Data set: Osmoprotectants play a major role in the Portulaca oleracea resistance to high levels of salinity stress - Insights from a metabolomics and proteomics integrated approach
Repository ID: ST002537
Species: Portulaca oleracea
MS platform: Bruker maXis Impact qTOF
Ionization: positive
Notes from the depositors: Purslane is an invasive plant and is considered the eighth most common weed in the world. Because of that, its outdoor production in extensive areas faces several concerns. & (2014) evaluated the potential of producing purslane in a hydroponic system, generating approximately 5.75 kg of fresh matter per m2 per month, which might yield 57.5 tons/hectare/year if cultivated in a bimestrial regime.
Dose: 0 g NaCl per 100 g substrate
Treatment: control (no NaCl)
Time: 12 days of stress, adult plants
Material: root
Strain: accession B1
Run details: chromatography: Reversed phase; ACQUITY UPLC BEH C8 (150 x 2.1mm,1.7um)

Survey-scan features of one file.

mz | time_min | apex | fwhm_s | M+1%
611.4 | 15.35 | 3.0e3 | 4 | -
546.4 | 15.36 | 1.0e4 | 6 | -
567.3 | 15.37 | 2.4e3 | 6 | -
441.2 | 15.37 | 2.7e3 | 8 | -
551.4 | 15.38 | 7.3e3 | 6 | 36
547.4 | 15.38 | 5.9e3 | 9 | 37
194.1 | 15.38 | 2.5e3 | 14 | -
502.4 | 15.39 | 7.6e3 | 6 | -
419.3 | 15.39 | 1.5e4 | 5 | 29
507.3 | 15.39 | 1.0e4 | 5 | -
227.1 | 15.39 | 5.3e3 | 5 | -
375.3 | 15.40 | 1.4e4 | 5 | 26
397.3 | 15.40 | 4.1e3 | 5 | 31
331.2 | 15.40 | 2.7e3 | 4 | -
503.4 | 15.40 | 3.8e3 | 3 | -
463.3 | 15.41 | 1.2e4 | 5 | 28
508.3 | 15.41 | 3.9e3 | 5 | -
385.3 | 15.41 | 2.4e3 | 12 | -
458.3 | 15.42 | 5.5e3 | 6 | -
102.1 | 15.43 | 9.9e3 | 15 | -
425.2 | 15.43 | 1.2e4 | 4 | 28
118.1 | 15.44 | 6.5e3 | 39 | -
158.2 | 15.45 | 4.0e3 | 55 | -
254.2 | 15.46 | 9.3e3 | 5 | 25
270.3 | 15.48 | 5.2e3 | 5 | -
550.6 | 15.49 | 3.9e3 | 77 | -
100.1 | 15.52 | 2.7e3 | 38 | -
102.1 | 15.55 | 9.2e3 | 11 | -
345.1 | 15.61 | 3.0e3 | 5 | -
329.2 | 15.62 | 1.9e4 | 4 | 25
219.1 | 15.62 | 5.4e3 | 4 | -
385.2 | 15.64 | 2.5e3 | 5 | -
309.2 | 15.64 | 3.4e3 | 4 | -
638.4 | 15.64 | 2.4e3 | 25 | -
635.5 | 15.67 | 2.7e3 | 24 | -
263.2 | 15.67 | 2.4e3 | 7 | -
280.3 | 15.68 | 4.1e3 | 5 | -
547.4 | 15.69 | 3.6e3 | 4 | -
102.1 | 15.70 | 1.0e4 | 8 | -
251.0 | 15.70 | 4.1e3 | 4 | -
570.5 | 15.70 | 5.1e3 | 7 | 39
650.4 | 15.70 | 3.3e3 | 6 | 41
611.3 | 15.71 | 2.6e3 | 5 | -
606.4 | 15.72 | 4.0e3 | 5 | -
600.5 | 15.72 | 2.4e3 | 6 | -
567.3 | 15.75 | 3.8e3 | 5 | 41
547.4 | 15.75 | 4.2e3 | 19 | -
562.3 | 15.75 | 2.9e3 | 5 | 47
561.4 | 15.76 | 2.7e3 | 8 | -
556.4 | 15.76 | 4.9e3 | 6 | -
523.3 | 15.76 | 4.1e3 | 5 | 48
385.3 | 15.77 | 1.7e4 | 2 | -
637.9 | 15.77 | 2.9e3 | 33 | -
517.4 | 15.78 | 3.9e3 | 6 | -
284.3 | 15.78 | 3.1e3 | 53 | -
468.4 | 15.79 | 5.6e3 | 6 | 38
512.4 | 15.79 | 5.0e3 | 6 | 40
479.2 | 15.79 | 3.2e3 | 5 | 44
473.3 | 15.80 | 7.0e3 | 6 | 30
102.1 | 15.80 | 9.8e3 | 3 | -
275.3 | 15.80 | 4.6e3 | 5 | -
421.3 | 15.80 | 2.6e3 | 5 | -
297.2 | 15.81 | 1.8e4 | 6 | 17
319.3 | 15.81 | 1.7e4 | 5 | 22
429.3 | 15.81 | 1.4e4 | 5 | 26
407.3 | 15.81 | 4.8e3 | 5 | 29
424.4 | 15.81 | 4.6e3 | 5 | -
341.3 | 15.81 | 4.5e4 | 5 | 23
385.3 | 15.81 | 2.7e4 | 4 | 24
363.3 | 15.81 | 1.3e4 | 5 | 26
357.2 | 15.81 | 5.5e3 | 5 | -
380.3 | 15.81 | 3.0e3 | 6 | -
527.4 | 15.81 | 2.4e3 | 7 | -
401.3 | 15.82 | 3.7e3 | 3 | -
151.1 | 15.82 | 2.8e3 | 7 | -
355.3 | 15.83 | 1.0e4 | 8 | -
663.5 | 15.83 | 2.6e3 | 26 | -
96.0 | 15.83 | 2.4e3 | 70 | -
102.1 | 15.84 | 1.0e4 | 4 | -
399.3 | 15.85 | 1.2e4 | 9 | -
355.3 | 15.86 | 1.2e4 | 2 | -
488.4 | 15.86 | 2.7e3 | 2 | -
619.4 | 15.88 | 4.0e3 | 20 | -
273.1 | 15.88 | 7.6e3 | 100 | -
615.5 | 15.88 | 2.9e3 | 24 | -
570.5 | 15.89 | 6.5e3 | 8 | -
658.5 | 15.89 | 3.4e3 | 27 | -
355.3 | 15.90 | 1.2e4 | 2 | -
614.5 | 15.90 | 6.6e3 | 19 | -
531.4 | 15.90 | 6.4e3 | 24 | 28
637.3 | 15.90 | 3.3e3 | 3 | 48
488.4 | 15.90 | 2.6e3 | 3 | -
102.1 | 15.90 | 1.0e4 | 2 | -
527.4 | 15.91 | 2.6e3 | 3 | -
570.5 | 15.91 | 7.8e3 | 13 | -
591.4 | 15.92 | 2.9e3 | 12 | -
102.1 | 15.93 | 9.7e3 | 1 | -
356.3 | 15.93 | 4.3e3 | 21 | -
571.5 | 15.93 | 2.6e3 | 27 | -
256.3 | 15.93 | 2.5e3 | 12 | -
487.4 | 15.94 | 9.3e3 | 27 | 33
575.4 | 15.94 | 5.1e3 | 22 | -
526.4 | 15.94 | 9.5e3 | 25 | 31
421.4 | 15.94 | 4.4e3 | 21 | -
102.1 | 15.95 | 8.9e3 | 1 | -
507.9 | 15.96 | 2.4e3 | 13 | -
444.3 | 15.96 | 4.8e3 | 20 | -
355.3 | 15.97 | 1.9e4 | 12 | -
482.4 | 15.97 | 8.7e3 | 25 | 30
377.3 | 15.97 | 7.6e3 | 25 | -
333.3 | 15.97 | 4.3e3 | 23 | -
371.2 | 15.98 | 2.5e3 | 6 | -
102.1 | 15.98 | 1.1e4 | 2 | -
438.4 | 15.98 | 5.0e3 | 24 | -
443.3 | 15.99 | 1.5e4 | 27 | -
503.3 | 15.99 | 2.7e3 | 26 | -
399.3 | 15.99 | 1.7e4 | 21 | 25
124.1 | 15.99 | 1.1e4 | 92 | -
415.3 | 15.99 | 2.7e3 | 18 | -
619.4 | 16.00 | 2.9e3 | 2 | -
642.5 | 16.00 | 2.6e3 | 4 | -
245.2 | 16.00 | 2.6e3 | 6 | -
371.2 | 16.00 | 2.8e3 | 4 | -
598.5 | 16.02 | 3.4e3 | 4 | -
580.4 | 16.03 | 2.5e3 | 22 | -
559.4 | 16.04 | 3.3e3 | 5 | -
515.4 | 16.04 | 2.6e3 | 4 | -
619.4 | 16.04 | 2.6e3 | 8 | -
579.9 | 16.05 | 3.2e3 | 23 | -
87.0 | 16.06 | 4.2e3 | 51 | -
577.4 | 16.06 | 2.4e3 | 23 | -
102.1 | 16.08 | 1.2e4 | 2 | -
575.4 | 16.08 | 3.5e3 | 8 | -
195.1 | 16.09 | 3.8e3 | 12 | -
459.3 | 16.09 | 2.7e3 | 29 | -
217.1 | 16.11 | 3.0e3 | 87 | -
725.0 | 16.14 | 2.6e3 | 68 | -
102.1 | 16.15 | 1.2e4 | 7 | -
469.3 | 16.18 | 2.6e3 | 5 | -
256.3 | 16.20 | 9.9e3 | 5 | 25
102.1 | 16.21 | 1.1e4 | 2 | -
441.3 | 16.24 | 2.7e3 | 6 | -
256.3 | 16.25 | 2.4e3 | 16 | -
425.3 | 16.26 | 5.6e3 | 5 | -
413.3 | 16.26 | 3.2e3 | 5 | -
102.1 | 16.29 | 1.2e4 | 4 | -
696.0 | 16.30 | 3.1e3 | 33 | -
369.3 | 16.31 | 4.7e3 | 5 | -
311.3 | 16.32 | 3.6e3 | 6 | -
393.3 | 16.35 | 2.5e3 | 5 | -
144.0 | 16.35 | 2.4e3 | 49 | -
247.2 | 16.35 | 3.1e3 | 6 | -
282.3 | 16.36 | 5.2e4 | 7 | 20
194.1 | 16.36 | 2.9e3 | 10 | -
265.3 | 16.36 | 5.1e3 | 7 | -
725.5 | 16.40 | 2.6e3 | 48 | -
371.1 | 16.40 | 2.8e3 | 19 | -
397.3 | 16.44 | 9.3e3 | 21 | 31
270.3 | 16.45 | 4.2e3 | 6 | -
393.3 | 16.46 | 1.0e4 | 2 | -
283.3 | 16.47 | 2.8e3 | 7 | -
413.3 | 16.47 | 5.6e3 | 10 | -
371.3 | 16.47 | 2.9e3 | 2 | -
429.2 | 16.47 | 2.7e3 | 10 | -
393.3 | 16.49 | 2.4e4 | 2 | -
353.3 | 16.49 | 2.3e3 | 13 | -
393.3 | 16.51 | 2.9e4 | 1 | -
102.1 | 16.54 | 1.1e4 | 10 | -
393.3 | 16.57 | 3.0e4 | 3 | 31
409.3 | 16.60 | 6.9e3 | 11 | 25
413.3 | 16.60 | 3.4e3 | 5 | -
393.3 | 16.60 | 3.8e4 | 2 | -
457.3 | 16.60 | 3.9e3 | 14 | 45
259.2 | 16.60 | 2.8e3 | 6 | -
88.0 | 16.60 | 2.7e3 | 2 | -
371.3 | 16.61 | 5.0e3 | 8 | 38
393.3 | 16.62 | 3.3e4 | 3 | -
323.1 | 16.70 | 9.6e3 | 11 | 21
495.2 | 16.70 | 4.7e3 | 11 | 38
193.0 | 16.71 | 2.4e3 | 9 | -
435.3 | 16.71 | 3.2e3 | 10 | -
305.1 | 16.72 | 1.0e4 | 12 | 25
479.2 | 16.72 | 6.6e3 | 10 | -
606.4 | 16.77 | 2.9e3 | 9 | -
393.3 | 16.78 | 5.4e3 | 3 | -
101.1 | 16.81 | 1.1e4 | 96 | -
393.3 | 16.82 | 5.1e3 | 8 | -
349.2 | 16.84 | 2.5e3 | 58 | -
513.4 | 16.84 | 2.4e3 | 16 | -
371.2 | 16.85 | 7.1e3 | 9 | 28
667.0 | 16.86 | 3.1e3 | 22 | -
609.4 | 16.86 | 2.8e3 | 23 | -
669.4 | 16.86 | 3.6e3 | 8 | -
667.5 | 16.87 | 2.9e3 | 21 | -
608.9 | 16.87 | 3.9e3 | 21 | 35
611.9 | 16.87 | 3.4e3 | 6 | -
669.9 | 16.87 | 3.0e3 | 7 | -
261.1 | 16.88 | 2.9e3 | 13 | -
309.1 | 16.89 | 4.2e3 | 94 | -
439.2 | 16.89 | 2.9e3 | 6 | -
